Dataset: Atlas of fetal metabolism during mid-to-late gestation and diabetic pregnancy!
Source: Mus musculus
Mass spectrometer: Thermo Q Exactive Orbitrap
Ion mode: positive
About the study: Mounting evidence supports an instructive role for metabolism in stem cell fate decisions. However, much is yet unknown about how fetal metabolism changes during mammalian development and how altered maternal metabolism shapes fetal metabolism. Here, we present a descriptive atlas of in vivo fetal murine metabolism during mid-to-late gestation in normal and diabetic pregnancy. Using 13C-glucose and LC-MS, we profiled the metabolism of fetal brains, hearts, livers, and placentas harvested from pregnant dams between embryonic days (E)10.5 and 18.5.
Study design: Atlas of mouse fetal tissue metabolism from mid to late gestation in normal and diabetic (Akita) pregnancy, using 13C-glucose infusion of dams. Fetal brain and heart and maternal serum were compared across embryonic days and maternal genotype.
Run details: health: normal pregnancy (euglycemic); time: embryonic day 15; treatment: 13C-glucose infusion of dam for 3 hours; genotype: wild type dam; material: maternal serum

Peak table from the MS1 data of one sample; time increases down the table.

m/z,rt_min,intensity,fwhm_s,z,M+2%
210.071,19.35,4.9e3,61,-,-
236.898,19.35,4.1e3,22,-,-
116.107,19.35,3.9e3,29,-,-
225.122,19.35,3.5e3,40,-,-
438.838,19.40,2.1e4,239,-,-
468.853,19.40,7.7e3,177,-,-
394.873,19.40,7.5e3,75,-,-
391.909,19.40,6.1e3,61,-,-
163.075,19.40,4.7e3,36,-,-
367.910,19.46,1.5e4,75,-,-
552.833,19.46,7.1e3,205,-,-
101.071,19.46,4.3e3,107,-,-
151.086,19.46,3.9e3,36,-,-
462.855,19.52,5.3e3,215,-,-
150.120,19.52,3.8e3,57,-,-
175.118,19.58,1.5e4,287,-,-
554.811,19.58,6.2e3,208,-,-
235.116,19.58,4.7e3,263,-,-
362.896,19.65,1.3e4,233,-,-
150.026,19.65,4.5e3,53,-,-
328.909,19.65,4.4e3,128,-,-
212.011,19.70,3.5e4,79,-,-
422.862,19.70,1.7e4,250,-,-
162.070,19.70,1.5e4,327,-,-
406.886,19.70,1.1e4,236,-,-
212.074,19.70,8.6e3,36,-,-
266.913,19.70,4.0e3,43,-,-
212.069,19.76,5.2e3,67,-,-
522.821,19.76,4.4e3,128,-,-
275.942,19.82,1.1e4,229,-,-
172.169,19.82,4.0e3,53,-,-
360.864,19.82,4.0e3,50,-,-
262.937,19.88,9.9e3,248,-,-
306.927,19.88,8.1e3,240,-,-
186.911,19.88,5.1e3,182,-,-
118.050,19.88,5.1e3,183,-,-
136.042,19.88,5.1e3,205,-,-
284.919,19.88,4.7e3,210,-,-
169.085,19.88,4.5e3,263,-,-
142.948,19.94,3.8e4,242,-,-
144.042,19.94,7.4e3,341,-,-
171.172,19.94,5.4e3,57,-,-
240.917,19.94,4.3e3,60,-,-
187.095,19.94,4.3e3,24,-,-
177.148,19.94,4.2e3,61,-,-
362.021,19.94,4.0e3,53,-,-
164.929,20.00,2.3e4,243,-,-
198.148,20.00,4.0e3,56,-,-
212.013,20.06,3.8e4,42,-,-
202.068,20.06,2.0e4,214,-,-
524.855,20.06,6.1e3,208,-,-
242.906,20.06,4.7e3,99,-,-
185.092,20.06,4.6e3,86,-,-
188.091,20.06,4.6e3,90,-,-
196.117,20.06,4.2e3,28,-,-
460.860,20.06,4.1e3,21,-,-
221.073,20.06,3.7e3,32,-,-
391.958,20.06,3.4e3,25,-,-
213.094,20.12,1.8e4,242,-,-
212.135,20.12,9.9e3,64,-,-
298.958,20.12,5.2e3,186,-,-
221.979,20.12,4.9e3,190,-,-
656.806,20.12,4.7e3,169,-,-
171.120,20.12,3.4e3,25,-,-
212.130,20.17,3.0e4,49,-,-
212.063,20.17,2.9e4,57,-,-
201.123,20.17,5.3e3,304,-,-
142.938,20.17,4.3e3,53,-,-
218.948,20.24,2.7e4,240,-,-
116.107,20.24,4.3e3,85,-,-
212.174,20.29,3.1e4,14,-,-
384.904,20.29,1.0e4,218,-,-
118.072,20.29,4.8e3,183,-,-
297.924,20.29,4.4e3,50,-,-
374.942,20.29,4.2e3,35,-,-
198.123,20.29,3.8e3,35,-,-
212.124,20.35,1.4e4,32,-,-
275.977,20.35,8.9e3,238,-,-
171.089,20.35,5.8e3,96,-,-
200.950,20.35,5.6e3,194,-,-
453.879,20.35,4.1e3,25,-,-
300.200,20.35,4.0e3,50,-,-
296.925,20.41,3.9e4,225,-,-
394.966,20.41,5.3e3,179,-,-
300.909,20.41,4.0e3,75,-,-
104.099,20.41,3.3e3,32,-,-
374.902,20.47,4.9e4,231,-,-
236.997,20.47,5.6e3,197,-,-
198.112,20.47,4.0e3,139,-,-
280.898,20.53,4.5e3,103,-,-
271.142,20.59,2.8e4,64,-,-
189.122,20.59,4.3e3,129,-,-
204.159,20.59,4.1e3,141,-,-
297.959,20.65,4.7e4,241,-,-
140.971,20.65,3.4e4,308,-,-
538.837,20.65,1.4e4,197,-,-
180.002,20.65,1.2e4,205,-,-
458.884,20.65,8.4e3,204,-,-
244.932,20.65,4.6e3,170,-,-
187.096,20.65,4.0e3,46,-,-
198.000,20.71,5.1e4,242,-,-
219.982,20.71,5.0e4,232,-,-
300.922,20.71,2.3e4,221,-,-
222.945,20.71,1.2e4,228,-,-
313.953,20.71,8.8e3,200,-,-
316.990,20.71,8.0e3,208,-,-
239.013,20.71,6.4e3,201,-,-
161.050,20.71,4.8e3,118,-,-
371.099,20.71,4.5e3,117,-,-
150.076,20.77,6.7e3,294,-,-
476.850,20.77,5.4e3,172,-,-
274.958,20.83,1.2e4,225,-,-
118.052,20.83,5.0e3,43,-,-
460.860,20.83,4.8e3,126,-,-
152.070,20.83,4.8e3,259,-,-
127.075,20.83,4.1e3,67,-,-
213.995,20.83,4.0e3,120,-,-
223.979,20.88,7.2e3,208,-,-
133.097,20.88,6.6e3,215,-,-
374.943,20.88,4.2e3,43,-,-
163.075,20.88,3.8e3,24,-,-
380.897,20.94,4.3e3,149,-,-
172.169,20.94,4.3e3,56,-,-
235.956,20.94,3.9e3,28,-,-
295.965,20.94,3.4e3,24,-,-
212.054,21.00,8.7e3,28,-,-
220.177,21.00,4.8e3,234,-,-
288.194,21.00,4.5e3,201,-,-
212.178,21.06,2.5e4,32,-,-
212.053,21.06,1.2e4,171,-,-
375.902,21.06,7.7e3,210,-,-
118.100,21.06,5.2e3,134,-,-
244.117,21.06,5.1e3,226,-,-
340.914,21.18,2.9e4,225,-,-
142.005,21.18,2.7e4,318,-,-
355.908,21.18,4.3e3,92,-,-
120.023,21.24,2.0e4,328,-,-
294.024,21.24,1.6e4,228,-,-
278.927,21.24,7.7e3,208,-,-
235.977,21.24,7.5e3,204,-,-
347.964,21.24,6.1e3,183,-,-
210.060,21.24,6.0e3,208,-,-
198.016,21.24,5.8e3,197,-,-
338.893,21.24,5.7e3,190,-,-
150.026,21.24,4.6e3,60,-,-
498.845,21.24,4.2e3,29,-,-
178.968,21.30,2.1e4,211,-,-
142.938,21.30,3.8e3,29,-,-
148.096,21.36,5.6e3,311,-,-
178.956,21.36,4.8e3,147,-,-
89.108,21.36,4.6e3,173,-,-
141.065,21.36,4.3e3,57,-,-
297.924,21.36,4.3e3,85,-,-
171.120,21.36,3.4e3,29,-,-
212.127,21.42,4.2e4,148,-,-
188.175,21.42,2.7e4,113,-,-
240.047,21.42,1.1e4,263,-,-
129.091,21.42,5.3e3,311,-,-
199.013,21.42,5.2e3,140,-,-
177.085,21.42,4.3e3,219,-,-
199.000,21.48,3.4e3,25,-,-
275.956,21.53,8.3e3,204,-,-
171.172,21.53,6.0e3,68,-,-
175.989,21.53,4.6e3,123,-,-
216.122,21.53,3.8e3,36,-,-
242.906,21.53,3.7e3,45,-,-
212.138,21.60,1.3e4,77,-,-
419.891,21.60,7.3e3,208,-,-
390.011,21.60,5.4e3,151,-,-
299.955,21.60,5.2e3,187,-,-
145.049,21.60,5.2e3,226,-,-
376.937,21.60,4.6e3,168,-,-
453.879,21.60,4.5e3,32,-,-
405.198,21.60,4.3e3,149,-,-
273.959,21.65,1.1e5,221,-,-
195.982,21.65,5.2e4,222,-,-
163.029,21.65,2.3e4,305,-,-
336.951,21.65,5.4e3,162,-,-
663.966,21.65,4.3e3,38,-,-
154.086,21.65,4.0e3,59,-,-
163.053,21.65,3.8e3,21,-,-
300.200,21.65,3.7e3,49,-,-
212.011,21.71,4.0e4,112,-,-
212.179,21.71,2.5e4,21,-,-
277.956,21.71,2.5e4,213,-,-
95.040,21.71,1.5e4,215,-,-
516.855,21.71,5.8e3,172,-,-
194.097,21.71,5.0e3,145,-,-
176.961,21.71,4.2e3,133,-,-
330.201,21.71,3.9e3,42,-,-
262.122,21.71,3.6e3,25,-,-
101.060,21.71,3.4e3,21,-,-
454.867,21.77,7.7e3,193,-,-
187.095,21.77,4.2e3,28,-,-
498.845,21.77,3.9e3,45,-,-
110.060,21.77,3.7e3,73,-,-
119.085,21.77,3.7e3,21,-,-
331.943,21.83,6.5e3,183,-,-
96.024,21.83,5.0e3,126,-,-
359.916,21.83,4.7e3,148,-,-
252.977,21.83,4.6e3,130,-,-
155.081,21.83,3.7e3,28,-,-
99.055,21.83,3.6e3,34,-,-
251.977,21.88,4.0e4,224,-,-
145.018,21.88,2.2e4,355,-,-
199.979,21.88,1.6e4,208,-,-
277.968,21.88,8.4e3,186,-,-
315.078,21.88,6.1e3,190,-,-
242.157,21.88,5.8e3,266,-,-
252.990,21.88,5.6e3,183,-,-
280.898,21.88,4.0e3,24,-,-
127.075,21.88,3.7e3,42,-,-
351.936,21.94,7.3e4,223,-,-
212.174,21.94,4.5e4,24,-,-
378.899,21.94,3.5e4,227,-,-
274.943,21.94,3.3e4,221,-,-
212.103,21.94,2.6e4,194,-,-
200.931,21.94,1.3e4,175,-,-
308.998,21.94,7.3e3,193,-,-
138.070,21.94,7.1e3,233,-,-
541.041,21.94,7.1e3,172,-,-
171.088,21.94,6.4e3,38,-,-
275.992,21.94,5.6e3,186,-,-
188.024,21.94,5.4e3,130,-,-
253.966,21.94,5.2e3,180,-,-
118.120,21.94,5.2e3,41,-,-
254.063,21.94,4.7e3,126,-,-
116.107,21.94,4.5e3,59,-,-
232.117,21.94,3.6e3,35,-,-
119.039,22.00,1.4e5,303,-,-
195.976,22.00,2.2e4,193,-,-
196.966,22.00,1.9e4,218,-,-
212.069,22.00,5.1e3,28,-,-
415.912,22.00,4.8e3,158,-,-
186.123,22.00,4.5e3,195,-,-
141.065,22.00,4.5e3,55,-,-
187.107,22.00,4.0e3,77,-,-
284.195,22.06,3.3e4,298,1,-
360.901,22.06,8.4e3,205,-,-
84.045,22.06,6.8e3,315,-,-
189.122,22.06,4.4e3,77,-,-
196.117,22.06,4.0e3,77,-,-
198.148,22.06,3.9e3,70,-,-
234.966,22.06,3.8e3,55,-,-
161.092,22.06,3.7e3,38,-,-
315.148,22.06,3.6e3,38,-,-
197.016,22.12,1.2e5,235,-,-
250.993,22.12,8.4e4,200,-,-
174.000,22.12,4.8e4,204,-,-
233.967,22.12,3.4e4,217,-,-
156.002,22.12,1.9e4,204,-,-
251.992,22.12,8.3e3,186,-,-
437.894,22.12,6.9e3,194,-,-
445.053,22.12,6.5e3,172,-,-
215.102,22.12,5.7e3,226,-,-
466.926,22.12,5.3e3,162,-,-
134.081,22.12,5.3e3,263,-,-
88.058,22.12,4.3e3,88,-,-
216.122,22.12,3.5e3,28,-,-
274.993,22.17,4.9e4,228,-,-
212.060,22.17,4.0e4,93,-,-
216.047,22.17,2.2e4,215,-,-
198.096,22.17,1.3e4,365,-,-
118.005,22.17,7.5e3,269,-,-
355.945,22.17,7.0e3,186,-,-
222.913,22.17,5.7e3,144,-,-
212.176,22.23,4.0e4,61,-,-
139.029,22.23,1.3e4,255,-,-
174.013,22.23,1.2e4,193,-,-
155.990,22.23,1.0e4,214,-,-
271.089,22.23,5.1e3,154,-,-
257.966,22.29,1.2e4,228,-,-
282.924,22.29,1.0e4,197,-,-
171.172,22.29,6.2e3,45,-,-
164.024,22.29,5.9e3,179,-,-
238.179,22.29,3.8e3,42,-,-
173.016,22.35,4.6e4,204,-,-
450.009,22.35,9.6e3,227,-,-
126.055,22.35,7.9e3,235,-,-
260.942,22.35,7.6e3,186,-,-
160.060,22.35,6.1e3,211,-,-
295.966,22.35,5.7e3,27,-,-
138.055,22.35,5.5e3,280,-,-
346.980,22.40,6.3e4,216,1,12
162.045,22.40,1.2e4,255,-,-
511.900,22.40,6.3e3,176,-,-
308.089,22.40,5.8e3,205,-,-
224.075,22.40,5.1e3,105,-,-
143.070,22.40,4.7e3,122,-,-
137.024,22.40,3.7e3,21,-,-
176.127,22.40,3.6e3,45,-,-
269.003,22.46,3.1e4,192,-,-
121.019,22.46,2.8e4,255,-,-
352.970,22.46,1.2e4,213,-,-
352.936,22.46,1.0e4,210,-,-
471.881,22.46,8.9e3,203,-,-
332.052,22.46,5.8e3,179,-,-
276.990,22.46,5.1e3,27,-,-
139.982,22.46,3.9e3,41,-,-
191.027,22.52,7.3e3,183,-,-
412.886,22.52,5.0e3,168,-,-
134.044,22.52,4.4e3,112,-,-
188.091,22.52,4.2e3,84,-,-
182.028,22.57,8.4e3,168,-,-
137.080,22.57,4.9e3,226,-,-
418.891,22.63,4.4e4,231,-,-
159.995,22.63,8.2e3,215,-,-
81.017,22.63,7.5e3,335,-,-
257.152,22.68,6.1e4,243,-,-
256.058,22.68,5.3e4,226,-,-
212.033,22.68,2.2e4,237,-,-
126.052,22.68,1.7e4,207,-,-
296.050,22.68,1.5e4,37,-,-
220.924,22.68,1.1e4,238,-,-
203.052,22.68,8.1e3,237,-,-
462.144,22.68,7.6e3,345,-,-
240.917,22.68,7.1e3,20,-,-
115.075,22.68,7.0e3,328,-,-
452.879,22.74,3.1e4,209,-,-
166.974,22.74,1.8e4,230,-,-
135.066,22.74,1.7e4,356,-,-
339.263,22.74,1.5e4,20,-,-
130.050,22.74,1.2e4,295,-,-
340.040,22.74,1.2e4,50,-,-
218.935,22.74,1.0e4,47,-,-
496.868,22.74,9.1e3,167,-,-
440.873,22.74,7.6e3,218,-,-
190.143,22.74,7.1e3,311,-,-
536.861,22.80,1.3e4,213,-,-
212.116,22.80,1.2e4,57,-,-
352.919,22.80,1.0e4,210,-,-
428.274,22.80,9.6e3,13,-,-
148.060,22.80,7.6e3,243,-,-
173.080,22.80,7.2e3,338,-,-
256.174,22.80,7.1e3,342,-,-
145.097,22.80,6.4e3,335,-,-
112.076,22.80,6.4e3,328,-,-
122.081,22.85,3.7e4,365,-,-
714.421,22.85,1.1e4,23,-,-
316.283,22.85,9.4e3,40,-,-
140.959,22.85,8.2e3,67,-,-
257.266,22.85,8.1e3,50,-,-
334.959,22.85,7.0e3,214,-,-
663.965,22.85,6.5e3,30,-,-
545.996,22.91,2.0e4,106,-,-
318.937,22.91,1.9e4,54,-,-
173.128,22.91,1.1e4,266,-,-
212.111,22.91,8.3e3,306,-,-
244.117,22.91,7.8e3,17,-,-
399.889,22.91,7.4e3,69,-,-
271.226,22.91,7.1e3,30,-,-
143.039,22.96,1.8e5,334,-,-
375.935,22.96,4.0e4,223,-,-
373.943,22.96,2.6e4,220,-,-
311.943,22.96,1.9e4,216,-,-
221.016,22.96,1.3e4,67,-,-
256.982,22.96,1.3e4,237,-,-
212.051,22.96,1.2e4,47,-,-
541.041,22.96,1.1e4,20,-,-
280.982,22.96,9.6e3,223,-,-
102.013,22.96,9.2e3,281,-,-
257.221,22.96,9.1e3,37,-,-
212.078,22.96,8.6e3,176,-,-
212.128,23.02,5.4e4,44,-,-
212.013,23.02,5.2e4,47,-,-
212.086,23.02,4.6e4,184,-,-
212.084,23.02,4.5e4,273,-,-
214.098,23.02,4.0e4,291,-,-
212.105,23.02,3.5e4,255,-,-
315.157,23.02,3.4e4,33,-,-
370.980,23.02,3.1e4,40,-,-
76.040,23.02,2.6e4,280,-,-
213.094,23.02,2.5e4,67,-,-
215.093,23.02,2.3e4,277,-,-
313.982,23.02,2.0e4,57,-,-
288.252,23.02,1.8e4,44,-,-
215.015,23.02,1.6e4,244,-,-
212.053,23.02,1.6e4,47,-,-
212.074,23.02,1.5e4,57,-,-
212.108,23.02,1.3e4,252,-,-
162.112,23.02,1.3e4,47,-,-
262.237,23.02,1.2e4,40,-,-
432.884,23.02,1.1e4,37,-,-
230.210,23.02,1.1e4,37,-,-
310.200,23.02,1.1e4,40,-,-
161.096,23.02,1.1e4,51,-,-
194.153,23.02,9.3e3,27,-,-
312.252,23.02,8.3e3,16,-,-
230.117,23.02,8.2e3,34,-,-
449.910,23.02,8.1e3,20,-,-
249.184,23.02,8.1e3,37,-,-
299.257,23.02,7.8e3,20,-,-
119.085,23.02,7.5e3,37,-,-
268.190,23.02,6.8e3,40,-,-
228.195,23.08,1.7e5,40,1,-
432.236,23.08,9.7e4,40,1,-
290.268,23.08,8.2e4,40,1,-
278.210,23.08,7.1e4,37,1,-
256.262,23.08,4.9e4,44,-,-
415.210,23.08,4.8e4,40,1,-
